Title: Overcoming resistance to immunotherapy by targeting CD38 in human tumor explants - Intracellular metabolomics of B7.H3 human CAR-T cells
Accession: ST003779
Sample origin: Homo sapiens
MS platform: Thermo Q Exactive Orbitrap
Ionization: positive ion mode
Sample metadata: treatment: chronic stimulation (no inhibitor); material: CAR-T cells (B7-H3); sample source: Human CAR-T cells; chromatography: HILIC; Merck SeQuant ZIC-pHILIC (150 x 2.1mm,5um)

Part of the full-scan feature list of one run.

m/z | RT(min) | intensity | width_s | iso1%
141.077 | 0.20 | 1.8e6 | 5 | -
149.082 | 0.20 | 1.8e6 | 5 | -
165.114 | 0.20 | 1.8e6 | 5 | 10
138.066 | 0.20 | 1.8e6 | 5 | -
99.055 | 0.20 | 1.7e6 | 5 | -
131.082 | 0.20 | 1.7e6 | 5 | -
89.071 | 0.20 | 1.6e6 | 5 | -
87.055 | 0.20 | 1.6e6 | 5 | -
197.104 | 0.20 | 1.6e6 | 5 | -
158.093 | 0.20 | 1.5e6 | 5 | -
194.104 | 0.20 | 1.5e6 | 5 | -
123.067 | 0.20 | 1.4e6 | 5 | -
153.077 | 0.20 | 1.4e6 | 5 | -
208.119 | 0.20 | 1.4e6 | 5 | -
99.092 | 0.20 | 1.4e6 | 5 | -
165.077 | 0.20 | 1.3e6 | 5 | -
220.119 | 0.20 | 1.3e6 | 5 | -
184.108 | 0.20 | 1.3e6 | 5 | -
164.093 | 0.20 | 1.3e6 | 5 | -
144.077 | 0.20 | 1.3e6 | 5 | -
183.124 | 0.20 | 1.2e6 | 5 | -
195.124 | 0.20 | 1.2e6 | 5 | -
177.114 | 0.20 | 1.2e6 | 5 | -
206.104 | 0.20 | 1.2e6 | 5 | -
192.124 | 0.20 | 1.2e6 | 5 | -
209.103 | 0.20 | 1.2e6 | 5 | -
178.109 | 0.20 | 1.1e6 | 5 | -
217.120 | 0.20 | 1.1e6 | 6 | -
175.098 | 0.20 | 1.1e6 | 6 | -
183.088 | 0.20 | 1.1e6 | 5 | -
142.061 | 0.20 | 1.1e6 | 5 | -
156.113 | 0.20 | 1.1e6 | 5 | -
168.077 | 0.20 | 1.0e6 | 5 | -
195.088 | 0.20 | 1.0e6 | 5 | -
182.093 | 0.20 | 1.0e6 | 5 | -
109.076 | 0.20 | 1.0e6 | 5 | -
143.082 | 0.20 | 9.9e5 | 5 | -
176.093 | 0.20 | 9.6e5 | 5 | -
84.056 | 0.20 | 9.6e5 | 5 | -
148.087 | 0.20 | 9.5e5 | 5 | -
141.066 | 0.20 | 9.4e5 | 5 | -
211.119 | 0.20 | 9.4e5 | 7 | -
191.093 | 0.20 | 9.2e5 | 5 | -
129.066 | 0.20 | 9.2e5 | 5 | -
164.082 | 0.20 | 9.2e5 | 5 | -
202.109 | 0.20 | 8.9e5 | 6 | -
100.087 | 0.20 | 8.9e5 | 5 | -
139.087 | 0.20 | 8.7e5 | 5 | -
100.051 | 0.20 | 8.7e5 | 5 | -
185.103 | 0.20 | 8.4e5 | 7 | -
180.088 | 0.20 | 8.3e5 | 5 | -
205.109 | 0.20 | 8.2e5 | 5 | -
196.119 | 0.20 | 8.1e5 | 5 | -
223.119 | 0.20 | 8.0e5 | 6 | -
75.055 | 0.20 | 7.9e5 | 6 | -
180.113 | 0.20 | 7.8e5 | 5 | -
236.114 | 0.20 | 7.8e5 | 11 | -
234.135 | 0.20 | 7.8e5 | 6 | -
124.051 | 0.20 | 7.7e5 | 5 | -
232.119 | 0.20 | 7.7e5 | 5 | -
204.124 | 0.20 | 7.6e5 | 5 | -
150.066 | 0.20 | 7.2e5 | 5 | -
141.102 | 0.20 | 7.2e5 | 5 | -
199.119 | 0.20 | 7.0e5 | 5 | -
170.129 | 0.20 | 7.0e5 | 5 | -
182.129 | 0.20 | 6.9e5 | 7 | -
161.082 | 0.20 | 6.8e5 | 6 | -
218.104 | 0.20 | 6.7e5 | 5 | -
192.088 | 0.20 | 6.7e5 | 5 | -
113.107 | 0.20 | 6.5e5 | 5 | -
127.098 | 0.20 | 6.5e5 | 6 | -
178.098 | 0.20 | 6.3e5 | 5 | -
196.108 | 0.20 | 6.2e5 | 6 | -
188.093 | 0.20 | 6.2e5 | 6 | -
152.118 | 0.20 | 6.1e5 | 6 | -
169.072 | 0.20 | 6.1e5 | 5 | -
177.077 | 0.20 | 6.1e5 | 5 | -
108.056 | 0.20 | 6.0e5 | 5 | -
189.114 | 0.20 | 5.7e5 | 5 | -
157.097 | 0.20 | 5.6e5 | 5 | -
166.109 | 0.20 | 5.6e5 | 7 | -
134.071 | 0.20 | 5.5e5 | 5 | -
135.067 | 0.20 | 5.5e5 | 5 | -
139.062 | 0.20 | 5.5e5 | 5 | -
113.082 | 0.20 | 5.4e5 | 5 | -
222.099 | 0.20 | 5.4e5 | 11 | -
127.050 | 0.20 | 5.4e5 | 5 | -
186.124 | 0.20 | 5.4e5 | 10 | -
155.082 | 0.20 | 5.3e5 | 5 | -
152.093 | 0.20 | 5.2e5 | 4 | -
216.124 | 0.20 | 5.2e5 | 5 | -
221.104 | 0.20 | 5.2e5 | 6 | -
246.135 | 0.20 | 5.0e5 | 10 | -
172.072 | 0.20 | 4.9e5 | 5 | -
198.124 | 0.20 | 4.9e5 | 6 | -
181.072 | 0.20 | 4.9e5 | 5 | -
219.124 | 0.20 | 4.7e5 | 6 | -
127.062 | 0.20 | 4.7e5 | 5 | -
194.093 | 0.20 | 4.7e5 | 6 | -
180.077 | 0.20 | 4.7e5 | 5 | -
191.129 | 0.20 | 4.6e5 | 10 | -
115.050 | 0.20 | 4.5e5 | 6 | -
169.144 | 0.20 | 4.5e5 | 6 | -
88.051 | 0.20 | 4.4e5 | 6 | -
162.103 | 0.20 | 4.4e5 | 5 | -
207.088 | 0.20 | 4.1e5 | 5 | -
123.092 | 0.20 | 3.9e5 | 5 | -
204.088 | 0.20 | 3.7e5 | 5 | -
85.040 | 0.20 | 3.6e5 | 5 | -
159.113 | 0.20 | 3.5e5 | 5 | -
244.119 | 0.20 | 3.5e5 | 7 | -
187.098 | 0.20 | 3.4e5 | 6 | -
100.039 | 0.20 | 3.4e5 | 5 | -
229.120 | 0.20 | 3.1e5 | 10 | -
121.076 | 0.20 | 3.1e5 | 5 | -
252.109 | 0.20 | 3.1e5 | 12 | -
150.078 | 0.20 | 3.1e5 | 5 | -
141.113 | 0.20 | 3.0e5 | 6 | -
166.061 | 0.20 | 3.0e5 | 5 | -
164.119 | 0.20 | 3.0e5 | 8 | -
96.056 | 0.20 | 3.0e5 | 5 | -
205.120 | 0.20 | 2.9e5 | 7 | -
173.082 | 0.20 | 2.9e5 | 6 | -
212.103 | 0.20 | 2.9e5 | 7 | -
192.113 | 0.20 | 2.7e5 | 8 | -
194.129 | 0.20 | 2.7e5 | 6 | -
208.108 | 0.20 | 2.6e5 | 8 | -
203.093 | 0.20 | 2.6e5 | 7 | -
174.078 | 0.20 | 2.6e5 | 7 | -
239.149 | 0.20 | 2.4e5 | 5 | -
214.109 | 0.20 | 2.4e5 | 11 | -
107.060 | 0.20 | 2.3e5 | 10 | -
176.082 | 0.20 | 2.3e5 | 7 | -
190.098 | 0.20 | 2.2e5 | 6 | -
84.044 | 0.20 | 2.1e5 | 6 | -
249.135 | 0.20 | 2.1e5 | 5 | -
185.092 | 0.20 | 2.0e5 | 5 | -
162.066 | 0.20 | 2.0e5 | 8 | -
179.093 | 0.46 | 1.8e6 | 5 | -
155.093 | 0.46 | 1.7e6 | 5 | -
167.093 | 0.46 | 1.7e6 | 5 | -
152.082 | 0.46 | 1.6e6 | 5 | -
156.077 | 0.46 | 1.6e6 | 5 | -
170.093 | 0.46 | 1.5e6 | 5 | -
193.109 | 0.46 | 1.5e6 | 5 | -
128.082 | 0.46 | 1.5e6 | 5 | -
163.098 | 0.46 | 1.5e6 | 5 | -
113.071 | 0.46 | 1.5e6 | 5 | -
114.066 | 0.46 | 1.4e6 | 5 | -
169.109 | 0.46 | 1.4e6 | 5 | -
181.109 | 0.46 | 1.3e6 | 5 | -
115.087 | 0.46 | 1.3e6 | 5 | -
127.087 | 0.46 | 1.2e6 | 5 | -
138.103 | 0.46 | 1.2e6 | 5 | -
165.077 | 0.46 | 1.2e6 | 5 | -
117.066 | 0.46 | 1.2e6 | 5 | -
139.098 | 0.46 | 1.2e6 | 5 | -
197.104 | 0.46 | 1.1e6 | 5 | -
123.067 | 0.46 | 1.1e6 | 5 | -
141.077 | 0.46 | 1.1e6 | 5 | -
168.113 | 0.46 | 1.1e6 | 5 | -
142.098 | 0.46 | 1.1e6 | 5 | -
194.104 | 0.46 | 1.0e6 | 5 | -
153.077 | 0.46 | 1.0e6 | 5 | -
208.120 | 0.46 | 9.4e5 | 5 | -
183.088 | 0.46 | 9.2e5 | 5 | -
184.108 | 0.46 | 9.1e5 | 5 | -
209.104 | 0.46 | 9.1e5 | 5 | -
168.077 | 0.46 | 8.6e5 | 5 | -
191.093 | 0.46 | 8.6e5 | 5 | -
195.088 | 0.46 | 8.6e5 | 5 | -
220.120 | 0.46 | 8.6e5 | 5 | -
131.082 | 0.46 | 8.5e5 | 5 | -
150.103 | 0.46 | 8.4e5 | 5 | -
206.104 | 0.46 | 8.2e5 | 5 | -
142.061 | 0.46 | 8.2e5 | 5 | -
144.113 | 0.46 | 8.1e5 | 5 | -
124.051 | 0.46 | 7.9e5 | 5 | -
141.066 | 0.46 | 7.8e5 | 5 | -
182.093 | 0.46 | 7.7e5 | 5 | -
145.097 | 0.46 | 7.7e5 | 5 | -
211.119 | 0.46 | 7.7e5 | 8 | -
164.093 | 0.46 | 7.6e5 | 5 | -
175.098 | 0.46 | 7.6e5 | 5 | -
158.093 | 0.46 | 7.5e5 | 5 | -
129.102 | 0.46 | 7.3e5 | 5 | -
177.114 | 0.46 | 7.1e5 | 5 | -
205.109 | 0.46 | 6.9e5 | 5 | -
164.082 | 0.46 | 6.8e5 | 5 | -
178.109 | 0.46 | 6.7e5 | 5 | -
144.077 | 0.46 | 6.6e5 | 5 | -
180.088 | 0.46 | 6.6e5 | 5 | -
143.082 | 0.46 | 6.6e5 | 5 | -
129.066 | 0.46 | 6.6e5 | 5 | -
183.124 | 0.46 | 6.6e5 | 5 | -
139.087 | 0.46 | 6.6e5 | 5 | -
185.104 | 0.46 | 6.4e5 | 5 | -
195.124 | 0.46 | 6.4e5 | 8 | -
176.093 | 0.46 | 6.3e5 | 5 | -
150.066 | 0.46 | 6.1e5 | 5 | -
202.109 | 0.46 | 6.1e5 | 5 | -
130.098 | 0.46 | 6.0e5 | 5 | -
218.104 | 0.46 | 5.8e5 | 5 | -
116.082 | 0.46 | 5.6e5 | 5 | -
199.119 | 0.46 | 5.3e5 | 11 | -
232.120 | 0.46 | 5.3e5 | 5 | -
127.050 | 0.46 | 5.2e5 | 5 | -
108.056 | 0.46 | 5.1e5 | 5 | -
169.072 | 0.46 | 5.0e5 | 5 | -
192.088 | 0.46 | 5.0e5 | 5 | -
161.082 | 0.46 | 4.9e5 | 5 | -
134.072 | 0.46 | 4.9e5 | 5 | -
221.104 | 0.46 | 4.9e5 | 6 | -
178.098 | 0.46 | 4.8e5 | 5 | -
139.062 | 0.46 | 4.8e5 | 5 | -
141.102 | 0.46 | 4.8e5 | 5 | -
137.071 | 0.46 | 4.8e5 | 5 | -
234.135 | 0.46 | 4.8e5 | 7 | -
207.088 | 0.46 | 4.8e5 | 5 | -
180.113 | 0.46 | 4.8e5 | 5 | -
196.108 | 0.46 | 4.7e5 | 6 | -
156.113 | 0.46 | 4.7e5 | 5 | -
192.125 | 0.46 | 4.7e5 | 5 | -
177.077 | 0.46 | 4.7e5 | 5 | -
155.082 | 0.46 | 4.6e5 | 5 | -
217.120 | 0.46 | 4.6e5 | 5 | -
127.062 | 0.46 | 4.5e5 | 5 | -
181.072 | 0.46 | 4.4e5 | 5 | -
248.114 | 0.46 | 4.3e5 | 11 | -
157.097 | 0.46 | 4.3e5 | 5 | -
204.125 | 0.46 | 4.3e5 | 5 | -
182.104 | 0.46 | 4.3e5 | 6 | -
154.061 | 0.46 | 4.3e5 | 5 | -
180.077 | 0.46 | 4.2e5 | 5 | -
194.093 | 0.46 | 4.1e5 | 5 | -
189.114 | 0.46 | 3.8e5 | 5 | -
246.135 | 0.46 | 3.8e5 | 6 | -
152.093 | 0.46 | 3.7e5 | 5 | -
186.124 | 0.46 | 3.6e5 | 7 | -
216.125 | 0.46 | 3.6e5 | 5 | -
252.110 | 0.46 | 3.6e5 | 12 | -
198.124 | 0.46 | 3.4e5 | 5 | -
115.050 | 0.46 | 3.3e5 | 5 | -
245.115 | 0.46 | 3.3e5 | 7 | -
152.118 | 0.46 | 3.3e5 | 7 | -
204.088 | 0.46 | 3.2e5 | 5 | -
123.092 | 0.46 | 3.1e5 | 5 | -
153.066 | 0.46 | 3.0e5 | 5 | -
120.056 | 0.46 | 3.0e5 | 5 | -
219.124 | 0.46 | 2.9e5 | 6 | -
176.082 | 0.46 | 2.9e5 | 5 | -
212.104 | 0.46 | 2.9e5 | 6 | -
139.050 | 0.46 | 2.9e5 | 5 | -
168.088 | 0.46 | 2.8e5 | 6 | -
136.051 | 0.46 | 2.8e5 | 5 | -
121.076 | 0.46 | 2.7e5 | 6 | -
162.103 | 0.46 | 2.7e5 | 5 | -
166.109 | 0.46 | 2.6e5 | 6 | -
229.120 | 0.46 | 2.6e5 | 8 | -
153.103 | 0.46 | 2.6e5 | 5 | -
244.119 | 0.46 | 2.6e5 | 5 | -
170.129 | 0.46 | 2.6e5 | 5 | -
150.078 | 0.46 | 2.6e5 | 6 | -
114.055 | 0.46 | 2.5e5 | 6 | -
208.109 | 0.46 | 2.5e5 | 7 | -
203.093 | 0.46 | 2.5e5 | 6 | -
114.103 | 0.46 | 2.5e5 | 7 | -
203.104 | 0.46 | 2.3e5 | 17 | -
169.097 | 0.46 | 2.3e5 | 5 | -
159.113 | 0.46 | 2.2e5 | 5 | -
214.109 | 0.46 | 2.2e5 | 5 | -
190.098 | 0.46 | 2.1e5 | 7 | -
162.066 | 0.46 | 2.0e5 | 5 | -
149.071 | 0.46 | 2.0e5 | 7 | -
85.076 | 0.58 | 1.8e6 | 5 | -
151.098 | 0.58 | 1.7e6 | 5 | -
154.098 | 0.58 | 1.4e6 | 5 | -
163.098 | 0.58 | 1.3e6 | 5 | -
179.093 | 0.58 | 1.2e6 | 5 | -
193.109 | 0.58 | 1.0e6 | 5 | -
175.098 | 0.58 | 7.8e5 | 5 | -
123.067 | 0.58 | 7.7e5 | 5 | -
181.109 | 0.58 | 7.6e5 | 5 | -
155.093 | 0.58 | 7.5e5 | 5 | -
156.077 | 0.58 | 7.5e5 | 5 | -
139.098 | 0.58 | 7.3e5 | 5 | -
170.093 | 0.58 | 6.9e5 | 5 | -
103.087 | 0.58 | 6.7e5 | 5 | -
150.103 | 0.58 | 6.7e5 | 5 | -
115.087 | 0.58 | 6.6e5 | 5 | -
168.113 | 0.58 | 6.4e5 | 5 | -
164.093 | 0.58 | 6.4e5 | 5 | -
220.120 | 0.58 | 6.3e5 | 5 | -
206.104 | 0.58 | 6.3e5 | 5 | -
169.109 | 0.58 | 6.3e5 | 5 | -
194.104 | 0.58 | 5.8e5 | 5 | -
117.066 | 0.58 | 5.6e5 | 5 | -
191.093 | 0.58 | 5.6e5 | 5 | -
141.077 | 0.58 | 5.6e5 | 5 | -
217.120 | 0.58 | 5.3e5 | 5 | -
209.104 | 0.58 | 5.3e5 | 5 | -
177.114 | 0.58 | 5.2e5 | 5 | -
205.109 | 0.58 | 5.1e5 | 5 | -
178.109 | 0.58 | 5.1e5 | 5 | -
208.120 | 0.58 | 5.1e5 | 5 | -
197.104 | 0.58 | 4.9e5 | 5 | -
176.093 | 0.58 | 4.7e5 | 5 | -
182.093 | 0.58 | 4.4e5 | 5 | -
232.120 | 0.58 | 4.3e5 | 5 | -
218.104 | 0.58 | 4.3e5 | 5 | -
153.114 | 0.58 | 4.2e5 | 6 | -
184.108 | 0.58 | 4.2e5 | 5 | -
129.102 | 0.58 | 3.9e5 | 5 | -
211.119 | 0.58 | 3.8e5 | 6 | -
124.051 | 0.58 | 3.7e5 | 6 | -
131.082 | 0.58 | 3.7e5 | 5 | -
178.098 | 0.58 | 3.5e5 | 5 | -
189.114 | 0.58 | 3.5e5 | 5 | -
236.115 | 0.58 | 3.4e5 | 7 | -
223.119 | 0.58 | 3.4e5 | 7 | -
222.135 | 0.58 | 3.4e5 | 6 | -
259.131 | 0.58 | 3.4e5 | 7 | -
183.088 | 0.58 | 3.3e5 | 5 | -
234.135 | 0.58 | 3.3e5 | 8 | -
180.113 | 0.58 | 3.3e5 | 5 | -
183.124 | 0.58 | 3.3e5 | 6 | -
216.124 | 0.58 | 3.0e5 | 5 | -
158.093 | 0.58 | 2.9e5 | 5 | -
192.125 | 0.58 | 2.9e5 | 5 | -
219.124 | 0.58 | 2.9e5 | 7 | -
196.109 | 0.58 | 2.6e5 | 7 | -
246.135 | 0.58 | 2.6e5 | 6 | -
221.104 | 0.58 | 2.5e5 | 7 | -
156.113 | 0.58 | 2.4e5 | 5 | -
229.120 | 0.58 | 2.4e5 | 6 | -
162.103 | 0.58 | 2.4e5 | 6 | -
222.099 | 0.58 | 2.4e5 | 12 | -
185.104 | 0.58 | 2.3e5 | 7 | -
194.093 | 0.58 | 2.3e5 | 5 | -
245.115 | 0.58 | 2.3e5 | 8 | -
214.109 | 0.58 | 2.3e5 | 5 | -
248.114 | 0.58 | 2.2e5 | 7 | -
174.078 | 0.58 | 2.2e5 | 12 | -
203.093 | 0.58 | 2.0e5 | 6 | -
217.120 | 0.66 | 2.0e5 | 7 | -
102.066 | 0.68 | 6.7e5 | 5 | -
155.093 | 0.68 | 6.1e5 | 5 | -
117.066 | 0.68 | 5.3e5 | 5 | -
169.109 | 0.68 | 5.2e5 | 5 | -
89.071 | 0.68 | 4.3e5 | 5 | -
116.082 | 0.68 | 4.0e5 | 5 | -
194.104 | 0.68 | 3.6e5 | 5 | -
130.098 | 0.68 | 3.5e5 | 5 | -
197.104 | 0.68 | 3.5e5 | 5 | -
131.082 | 0.68 | 3.4e5 | 5 | -
158.093 | 0.68 | 3.0e5 | 5 | -
208.120 | 0.68 | 2.7e5 | 5 | -
75.055 | 0.68 | 2.2e5 | 5 | -
103.087 | 0.82 | 1.3e6 | 6 | -
119.082 | 0.82 | 6.6e5 | 12 | -
128.118 | 0.82 | 3.1e5 | 6 | -
151.098 | 0.98 | 1.9e6 | 5 | -
179.093 | 0.98 | 1.4e6 | 5 | -
154.098 | 0.98 | 1.4e6 | 5 | -
97.076 | 0.98 | 1.3e6 | 5 | -
170.093 | 0.98 | 1.2e6 | 5 | -
123.067 | 0.98 | 1.1e6 | 5 | -
145.097 | 0.98 | 1.1e6 | 5 | -
193.109 | 0.98 | 1.1e6 | 5 | -
194.104 | 0.98 | 9.9e5 | 5 | -
175.098 | 0.98 | 9.4e5 | 5 | -
165.077 | 0.98 | 9.4e5 | 5 | -
169.109 | 0.98 | 9.4e5 | 5 | -
208.120 | 0.98 | 9.0e5 | 5 | -
155.093 | 0.98 | 8.8e5 | 5 | -
217.120 | 0.98 | 7.9e5 | 6 | -
220.120 | 0.98 | 7.8e5 | 5 | -
141.077 | 0.98 | 7.3e5 | 5 | -
202.109 | 0.98 | 7.2e5 | 5 | -
206.104 | 0.98 | 7.0e5 | 5 | -
178.109 | 0.98 | 6.1e5 | 5 | -
102.066 | 0.98 | 5.8e5 | 5 | -
232.120 | 0.98 | 5.8e5 | 5 | -
219.099 | 0.98 | 5.7e5 | 7 | -
177.114 | 0.98 | 5.6e5 | 5 | -
176.093 | 0.98 | 5.6e5 | 5 | -
191.093 | 0.98 | 5.5e5 | 5 | -
197.104 | 0.98 | 5.3e5 | 5 | -
164.082 | 0.98 | 5.3e5 | 5 | -
205.109 | 0.98 | 5.3e5 | 5 | -
161.083 | 0.98 | 5.2e5 | 5 | -
209.104 | 0.98 | 5.1e5 | 5 | -
184.108 | 0.98 | 5.0e5 | 5 | -
144.113 | 0.98 | 4.9e5 | 6 | -
142.061 | 0.98 | 4.8e5 | 5 | -
218.104 | 0.98 | 4.7e5 | 5 | -
182.093 | 0.98 | 4.7e5 | 5 | -
131.082 | 0.98 | 4.2e5 | 5 | -
211.119 | 0.98 | 4.2e5 | 7 | -
233.115 | 0.98 | 4.0e5 | 6 | -
